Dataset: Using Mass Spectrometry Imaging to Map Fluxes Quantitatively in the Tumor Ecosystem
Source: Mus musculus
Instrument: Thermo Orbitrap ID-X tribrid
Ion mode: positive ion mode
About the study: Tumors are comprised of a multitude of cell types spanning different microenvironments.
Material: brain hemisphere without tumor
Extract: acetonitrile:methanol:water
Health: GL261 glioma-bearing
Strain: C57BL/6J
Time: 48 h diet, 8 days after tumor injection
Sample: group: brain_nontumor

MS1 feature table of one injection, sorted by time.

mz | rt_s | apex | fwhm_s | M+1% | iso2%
143.081 | 209 | 4.1e3 | 23 | - | -
103.131 | 209 | 3.1e3 | 53 | - | -
124.076 | 209 | 2.9e3 | 27 | - | -
80.049 | 210 | 4.1e4 | 57 | - | -
172.060 | 210 | 4.0e4 | 17 | - | -
190.107 | 210 | 2.1e4 | 10 | - | -
103.054 | 210 | 1.9e4 | 11 | - | -
138.091 | 210 | 1.8e4 | 13 | - | -
114.091 | 210 | 1.6e4 | 15 | - | -
88.112 | 210 | 1.4e4 | 17 | - | -
284.331 | 210 | 1.3e4 | 29 | - | -
116.143 | 210 | 1.3e4 | 21 | - | -
130.048 | 210 | 1.1e4 | 13 | - | -
190.090 | 210 | 9.8e3 | 13 | - | -
100.076 | 210 | 9.6e3 | 19 | - | -
171.076 | 210 | 8.6e3 | 11 | - | -
80.045 | 210 | 8.5e3 | 34 | - | -
118.123 | 210 | 7.1e3 | 11 | - | -
74.096 | 210 | 6.7e3 | 23 | - | -
104.107 | 210 | 5.1e3 | 42 | - | -
97.076 | 210 | 4.5e3 | 23 | - | -
332.185 | 210 | 4.0e3 | 34 | - | -
123.964 | 210 | 3.9e3 | 11 | - | -
72.081 | 210 | 3.8e3 | 23 | - | -
373.950 | 210 | 3.8e3 | 10 | - | -
547.915 | 210 | 3.6e3 | 23 | - | -
147.076 | 210 | 2.8e3 | 13 | - | -
118.064 | 212 | 2.4e4 | 12 | - | -
302.125 | 212 | 2.2e4 | 13 | 17 | -
84.044 | 212 | 2.1e4 | 11 | - | -
102.046 | 212 | 1.5e4 | 8 | - | -
104.057 | 212 | 1.5e4 | 8 | - | -
301.139 | 212 | 1.0e4 | 17 | - | -
93.045 | 212 | 9.2e3 | 25 | - | -
103.075 | 212 | 8.9e3 | 52 | - | -
123.100 | 212 | 8.3e3 | 13 | - | -
276.144 | 212 | 5.6e3 | 21 | - | -
354.166 | 212 | 5.3e3 | 10 | - | -
298.115 | 212 | 5.2e3 | 10 | - | -
151.061 | 212 | 5.2e3 | 57 | - | -
87.044 | 212 | 5.1e3 | 19 | - | -
113.000 | 212 | 5.0e3 | 21 | - | -
200.128 | 212 | 4.8e3 | 21 | - | -
105.070 | 212 | 4.6e3 | 23 | - | -
283.129 | 212 | 3.6e3 | 10 | - | -
298.097 | 212 | 3.0e3 | 19 | - | -
313.119 | 212 | 2.9e3 | 23 | - | -
194.048 | 212 | 2.8e3 | 10 | - | -
106.040 | 212 | 2.7e3 | 25 | - | -
121.083 | 214 | 3.7e4 | 15 | - | -
144.102 | 214 | 1.9e4 | 12 | - | -
189.084 | 214 | 1.1e4 | 10 | - | -
166.072 | 214 | 9.9e3 | 12 | - | -
190.067 | 214 | 2.6e3 | 19 | - | -
94.065 | 214 | 2.4e3 | 23 | - | -
167.087 | 216 | 2.8e4 | 10 | - | -
149.060 | 216 | 2.3e4 | 10 | - | -
106.053 | 216 | 1.3e4 | 12 | - | -
93.070 | 216 | 1.2e4 | 8 | - | -
95.049 | 216 | 1.0e4 | 12 | - | -
404.218 | 216 | 9.6e3 | 13 | - | -
269.124 | 216 | 8.6e3 | 19 | - | -
125.107 | 216 | 6.8e3 | 15 | - | -
86.060 | 216 | 6.7e3 | 12 | - | -
130.086 | 216 | 6.6e3 | 29 | - | -
599.980 | 216 | 5.8e3 | 13 | - | -
129.066 | 216 | 5.7e3 | 12 | - | -
121.077 | 216 | 5.3e3 | 10 | - | -
759.573 | 216 | 4.1e3 | 15 | - | -
138.066 | 216 | 3.2e3 | 21 | - | -
100.112 | 216 | 3.1e3 | 27 | - | -
377.174 | 216 | 2.9e3 | 10 | - | -
318.191 | 216 | 2.6e3 | 17 | - | -
106.065 | 216 | 2.6e3 | 17 | - | -
212.092 | 218 | 5.6e4 | 40 | - | -
118.064 | 218 | 5.5e4 | 12 | 6 | 6
131.049 | 218 | 3.2e4 | 13 | - | -
102.046 | 218 | 3.0e4 | 10 | 15 | -
91.053 | 218 | 1.1e4 | 12 | - | -
244.064 | 218 | 1.1e4 | 12 | - | -
123.080 | 218 | 8.8e3 | 23 | - | -
123.964 | 218 | 5.8e3 | 15 | - | -
99.055 | 218 | 5.5e3 | 45 | - | -
233.915 | 218 | 5.4e3 | 23 | - | -
115.087 | 218 | 5.3e3 | 15 | - | -
781.257 | 218 | 5.2e3 | 10 | - | -
144.081 | 218 | 5.2e3 | 15 | - | -
522.003 | 218 | 5.0e3 | 13 | - | -
77.039 | 218 | 4.8e3 | 10 | - | -
128.070 | 218 | 4.5e3 | 27 | - | -
442.207 | 218 | 4.4e3 | 12 | - | -
733.557 | 218 | 4.3e3 | 17 | - | -
154.086 | 218 | 3.6e3 | 31 | - | -
198.112 | 218 | 2.7e3 | 15 | - | -
105.045 | 220 | 6.2e4 | 90 | 8 | 15
104.071 | 220 | 6.2e4 | 21 | - | -
111.055 | 220 | 2.7e4 | 10 | - | -
76.076 | 220 | 2.6e4 | 17 | - | -
276.181 | 220 | 2.1e4 | 19 | 22 | -
138.091 | 220 | 2.0e4 | 27 | - | -
166.082 | 220 | 1.9e4 | 21 | - | -
121.966 | 220 | 1.3e4 | 17 | - | -
119.073 | 220 | 1.2e4 | 12 | - | -
365.316 | 220 | 1.0e4 | 46 | 38 | -
167.083 | 220 | 6.6e3 | 12 | - | -
116.037 | 220 | 5.7e3 | 17 | - | -
76.075 | 220 | 5.5e3 | 21 | - | -
131.048 | 220 | 5.3e3 | 21 | - | -
74.060 | 220 | 3.7e3 | 8 | - | -
120.087 | 220 | 2.8e3 | 12 | - | -
205.082 | 220 | 2.5e3 | 13 | - | -
176.091 | 220 | 2.5e3 | 13 | - | -
166.097 | 220 | 2.5e3 | 19 | - | -
83.060 | 222 | 1.2e4 | 29 | - | -
121.078 | 222 | 7.6e3 | 8 | - | -
310.176 | 222 | 6.2e3 | 57 | - | -
423.183 | 222 | 3.3e3 | 23 | - | -
652.570 | 222 | 3.0e3 | 31 | - | -
313.176 | 222 | 3.0e3 | 21 | - | -
753.561 | 222 | 2.5e3 | 15 | - | -
84.081 | 222 | 2.4e3 | 21 | - | -
90.091 | 224 | 1.1e4 | 17 | - | -
123.100 | 224 | 7.3e3 | 15 | - | -
118.123 | 224 | 6.6e3 | 13 | - | -
90.021 | 224 | 6.4e3 | 8 | - | -
198.124 | 224 | 3.5e3 | 19 | - | -
151.087 | 224 | 3.0e3 | 21 | - | -
111.080 | 224 | 2.5e3 | 21 | - | -
146.980 | 226 | 4.0e4 | 36 | - | -
234.077 | 226 | 1.6e4 | 79 | - | -
133.063 | 226 | 1.2e4 | 38 | - | -
93.045 | 226 | 1.1e4 | 13 | - | -
100.076 | 226 | 9.4e3 | 21 | - | -
110.071 | 226 | 6.6e3 | 10 | - | -
116.037 | 226 | 5.3e3 | 11 | - | -
189.123 | 226 | 3.7e3 | 25 | - | -
82.052 | 226 | 3.5e3 | 15 | - | -
413.141 | 226 | 3.3e3 | 21 | - | -
115.075 | 226 | 2.6e3 | 19 | - | -
111.055 | 228 | 3.8e4 | 15 | - | -
81.044 | 228 | 3.5e4 | 27 | - | -
157.059 | 228 | 2.1e4 | 15 | - | -
83.060 | 228 | 1.3e4 | 19 | - | -
86.060 | 228 | 9.2e3 | 15 | - | -
116.071 | 228 | 9.2e3 | 17 | - | -
145.049 | 228 | 3.6e3 | 8 | - | -
391.960 | 228 | 2.6e3 | 23 | - | -
112.049 | 230 | 2.8e4 | 8 | - | -
144.980 | 230 | 1.3e4 | 10 | - | -
162.112 | 230 | 9.1e3 | 17 | - | -
184.064 | 230 | 8.4e3 | 10 | - | -
155.010 | 230 | 6.8e3 | 10 | - | -
123.080 | 230 | 6.1e3 | 13 | - | -
199.180 | 230 | 6.0e3 | 19 | - | -
126.066 | 230 | 5.4e3 | 17 | - | -
140.053 | 230 | 5.4e3 | 10 | - | -
193.133 | 230 | 4.9e3 | 19 | - | -
203.139 | 230 | 4.5e3 | 27 | - | -
85.028 | 232 | 3.5e4 | 10 | - | -
307.311 | 232 | 2.3e4 | 23 | 21 | -
188.139 | 232 | 1.0e4 | 8 | - | -
123.964 | 232 | 7.9e3 | 11 | - | -
736.575 | 232 | 7.5e3 | 11 | - | -
206.154 | 232 | 5.3e3 | 25 | - | -
240.142 | 232 | 4.5e3 | 15 | - | -
235.913 | 232 | 4.5e3 | 27 | - | -
680.480 | 232 | 3.2e3 | 29 | - | -
142.086 | 232 | 3.1e3 | 29 | - | -
180.102 | 232 | 2.3e3 | 11 | - | -
136.062 | 233 | 6.6e4 | 11 | - | -
262.160 | 233 | 4.4e4 | 9 | - | -
214.091 | 233 | 2.7e4 | 29 | - | -
255.109 | 233 | 1.9e4 | 17 | - | -
305.295 | 233 | 1.4e4 | 23 | - | -
616.176 | 233 | 1.2e4 | 34 | 47 | -
243.170 | 233 | 1.2e4 | 11 | - | -
194.048 | 233 | 1.0e4 | 13 | - | -
835.603 | 233 | 6.9e3 | 23 | - | -
99.055 | 233 | 6.5e3 | 8 | - | -
365.207 | 233 | 4.2e3 | 38 | - | -
137.044 | 235 | 6.7e4 | 8 | - | -
427.378 | 235 | 2.5e4 | 17 | - | -
88.112 | 235 | 1.7e4 | 30 | - | -
90.091 | 235 | 1.3e4 | 15 | - | -
93.045 | 235 | 1.3e4 | 11 | - | -
657.235 | 235 | 1.2e4 | 11 | - | -
89.060 | 235 | 9.8e3 | 40 | - | -
241.151 | 235 | 9.8e3 | 11 | - | -
98.984 | 235 | 9.8e3 | 15 | - | -
92.032 | 235 | 6.8e3 | 13 | - | -
227.139 | 235 | 5.7e3 | 32 | - | -
90.055 | 235 | 4.8e3 | 15 | - | -
194.084 | 237 | 5.9e4 | 39 | 7 | -
688.155 | 237 | 5.8e4 | 11 | 22 | -
102.128 | 237 | 5.7e4 | 74 | - | -
104.037 | 237 | 5.6e4 | 76 | - | -
116.143 | 237 | 2.2e4 | 28 | - | -
242.158 | 237 | 2.1e4 | 61 | - | -
155.010 | 237 | 1.9e4 | 13 | - | -
106.052 | 237 | 1.8e4 | 33 | - | -
